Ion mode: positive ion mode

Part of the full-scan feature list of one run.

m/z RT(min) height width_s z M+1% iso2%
728.281 10.61 3.0e1 5 - - -
1325.560 10.62 3.6e1 3 1 39 -
648.202 10.63 2.9e1 3 - - -
649.207 10.63 2.1e1 5 - - -
468.303 10.64 7.7e1 4 - - -
100.505 10.64 2.2e1 5 - - -
617.266 10.65 6.5e1 4 1 36 -
141.957 10.68 2.8e1 7 - - -
186.952 10.68 2.6e1 4 - - -
143.960 10.68 2.5e1 6 - - -
458.261 10.69 3.9e1 4 - - -
498.252 10.70 4.6e1 3 - - -
617.235 10.72 3.7e1 4 - - -
184.984 10.72 2.2e1 21 - - -
186.960 10.73 3.6e1 4 - - -
277.615 10.73 2.4e1 4 - - -
1047.551 10.75 2.6e1 3 - - -
1046.550 10.77 3.6e1 8 - - -
186.958 10.77 3.3e1 4 - - -
141.960 10.81 5.0e1 25 - - -
115.965 10.82 2.2e1 25 - - -
158.962 10.87 7.1e1 16 1 13 -
186.957 10.91 3.5e1 12 - - -
1047.549 10.93 2.8e1 5 - - -
128.951 10.94 2.9e1 11 - - -
317.206 10.97 3.0e1 5 - - -
331.135 10.98 5.4e1 4 1 21 80
606.323 10.98 3.3e1 4 - - -
554.424 10.98 2.1e1 3 - - -
351.143 10.98 7.0e1 4 1 17 -
335.129 10.98 2.6e1 4 - - -
259.203 10.98 2.5e1 4 - - -
335.259 10.99 2.1e1 5 - - -
617.266 11.00 4.5e1 5 - - -
578.280 11.00 4.2e1 5 - - -
158.961 11.02 7.3e1 6 - - -
139.988 11.02 4.6e1 5 - - -
130.967 11.02 2.8e1 15 - - -
128.951 11.04 2.8e1 15 - - -
428.891 11.04 2.6e1 5 - - -
430.884 11.05 5.7e1 4 - - -
115.965 11.06 2.3e1 26 - - -
301.219 11.07 2.4e1 5 - - -
732.293 11.08 2.9e1 2 - - -
369.154 11.08 2.2e1 4 - - -
337.271 11.09 3.6e1 4 - - -
661.372 11.09 3.9e1 5 - - -
499.326 11.09 3.5e1 4 - - -
263.239 11.09 3.4e1 5 - - -
368.151 11.09 2.8e1 4 2 44 -
558.163 11.14 8.8e1 5 - - -
1063.422 11.14 4.9e1 3 1 56 87
259.204 11.14 4.1e1 4 - - -
494.323 11.14 3.2e1 5 - - -
139.990 11.14 2.7e1 4 - - -
247.058 11.14 2.6e1 5 - - -
563.166 11.14 2.5e1 4 - - -
992.505 11.14 2.0e1 5 - - -
559.168 11.15 7.8e1 5 1 47 83
1031.478 11.15 7.0e1 4 - - -
550.304 11.15 3.1e1 4 - - -
469.127 11.15 3.0e1 3 - - -
307.188 11.15 2.8e1 4 - - -
281.088 11.15 2.7e1 3 - - -
300.976 11.15 2.4e1 4 - - -
154.995 11.19 2.1e1 3 - - -
982.534 11.20 6.1e1 2 - - -
291.192 11.20 3.8e1 3 1 26 -
158.961 11.21 5.6e1 19 - - -
955.569 11.22 1.0e2 3 - - -
370.154 11.22 2.3e1 3 - - -
392.178 11.23 4.9e1 3 - - -
534.208 11.23 4.3e1 4 1 40 40
113.964 11.23 4.0e1 22 - - -
460.280 11.23 3.3e1 4 - - -
494.318 11.23 3.0e1 3 - - -
527.249 11.23 2.4e1 4 - - -
997.617 11.25 9.2e1 2 - - -
1014.769 11.26 2.4e1 3 2 62 -
619.253 11.26 7.3e1 5 1 49 -
335.164 11.26 3.6e1 5 - - -
622.265 11.26 3.4e1 5 - - -
808.962 11.26 2.7e1 3 - - -
558.287 11.26 2.3e1 4 - - -
240.095 11.27 6.5e1 5 - - -
547.793 11.27 5.9e1 3 - - -
288.625 11.27 5.7e1 3 - - -
546.789 11.27 5.6e1 4 - - -
522.870 11.27 5.5e1 5 - - -
806.950 11.27 4.4e1 3 - - -
523.048 11.27 3.6e1 6 - - -
1092.576 11.27 3.4e1 3 1 64 -
337.166 11.27 3.4e1 4 - - -
334.155 11.27 3.0e1 3 - - -
1014.791 11.27 2.7e1 6 - - -
289.624 11.27 2.5e1 4 - - -
279.634 11.27 2.1e1 3 - - -
287.624 11.28 5.8e1 4 - - -
184.071 11.28 3.4e1 4 - - -
278.619 11.28 3.4e1 4 - - -
523.526 11.28 3.4e1 3 - - -
333.243 11.28 2.4e1 4 - - -
143.964 11.28 2.3e1 3 - - -
288.132 11.28 2.3e1 2 - - -
574.261 11.28 2.0e1 4 - - -
1120.597 11.29 6.0e1 4 1 71 -
1151.525 11.29 3.1e1 3 1 100 -
1154.522 11.29 3.0e1 3 - - -
521.670 11.30 3.8e1 4 - - -
604.232 11.30 2.2e1 5 - - -
631.199 11.31 2.2e1 5 - - -
623.251 11.31 3.5e1 5 - - -
1179.526 11.31 2.3e1 3 1 80 -
535.217 11.32 4.7e1 4 - - -
1149.511 11.34 6.0e1 3 1 49 66
1147.506 11.34 4.8e1 4 1 45 -
440.268 11.34 3.8e1 4 1 18 -
243.211 11.35 5.8e1 5 1 25 -
279.232 11.35 3.4e1 5 1 30 -
311.023 11.35 2.2e1 4 - - -
568.227 11.36 9.4e1 5 - - -
542.273 11.36 6.6e1 3 2 48 -
569.233 11.36 6.3e1 4 1 46 77
1054.611 11.36 4.9e1 2 - - -
440.274 11.36 4.3e1 4 - - -
553.266 11.36 3.8e1 5 - - -
617.240 11.36 3.1e1 8 - - -
800.926 11.36 2.8e1 2 - - -
492.304 11.36 2.3e1 5 - - -
1046.650 11.36 2.0e1 3 - - -
545.260 11.37 6.0e1 2 - - -
515.320 11.37 5.6e1 2 - - -
1083.546 11.37 3.4e1 3 - - -
431.191 11.37 3.4e1 3 - - -
1036.585 11.37 9.9e1 4 1 65 -
263.234 11.37 5.1e1 5 - - -
544.760 11.37 2.9e1 4 - - -
275.198 11.38 3.9e1 4 - - -
186.963 11.38 2.9e1 3 - - -
141.957 11.38 2.4e1 6 - - -
483.317 11.40 3.2e1 3 - - -
158.963 11.42 5.3e1 8 - - -
128.951 11.42 2.2e1 9 - - -
143.958 11.42 2.0e1 2 - - -
111.519 11.43 2.8e1 27 - - -
130.965 11.44 2.3e1 11 - - -
532.211 11.46 2.3e1 4 - - -
577.205 11.47 2.2e1 5 - - -
1009.487 11.48 8.7e1 4 - - -
558.157 11.48 5.1e1 4 - - -
275.199 11.48 4.2e1 6 - - -
534.207 11.48 3.4e1 3 - - -
293.210 11.48 3.2e1 3 - - -
259.204 11.48 9.1e1 3 - - -
1009.505 11.48 8.8e1 4 - - -
528.239 11.48 7.1e1 5 - - -
471.143 11.48 6.1e1 4 - - -
558.167 11.48 5.9e1 6 - - -
469.128 11.48 5.2e1 4 - - -
392.174 11.48 5.1e1 3 - - -
1004.514 11.48 4.4e1 2 - - -
1037.463 11.48 4.1e1 3 1 97 60
501.266 11.48 3.7e1 4 - - -
1066.431 11.48 3.6e1 5 - - -
1064.422 11.48 3.6e1 4 - - -
957.570 11.48 3.5e1 2 - - -
1038.454 11.48 3.4e1 4 1 71 89
241.192 11.48 2.9e1 4 - - -
1006.540 11.48 2.8e1 3 - - -
115.963 11.48 2.4e1 4 - - -
247.056 11.48 2.1e1 4 - - -
500.275 11.49 9.5e1 5 - - -
563.174 11.49 3.7e1 4 - - -
155.001 11.49 2.4e1 4 - - -
211.031 11.49 2.1e1 4 - - -
562.172 11.49 2.0e1 5 - - -
997.627 11.50 8.9e1 4 - - -
1013.524 11.50 7.4e1 4 - - -
559.167 11.50 4.6e1 5 - - -
997.610 11.51 9.7e1 3 - - -
1024.572 11.51 7.5e1 4 - - -
471.241 11.51 5.3e1 6 - - -
1078.499 11.51 2.0e1 5 - - -
560.178 11.52 5.0e1 7 - - -
540.749 11.52 3.5e1 4 - - -
541.761 11.52 3.1e1 5 - - -
1047.552 11.52 2.0e1 3 - - -
546.781 11.53 3.8e1 3 - - -
1082.525 11.53 3.0e1 4 - - -
278.625 11.53 2.6e1 4 - - -
412.207 11.53 9.3e1 5 - - -
548.288 11.53 8.7e1 3 2 42 -
288.628 11.53 5.3e1 3 - - -
619.254 11.53 5.1e1 4 - - -
240.096 11.53 3.2e1 4 - - -
1092.581 11.53 2.8e1 3 - - -
807.954 11.53 2.5e1 2 - - -
574.244 11.53 2.2e1 3 - - -
547.291 11.54 6.4e1 4 - - -
287.628 11.54 6.2e1 5 - - -
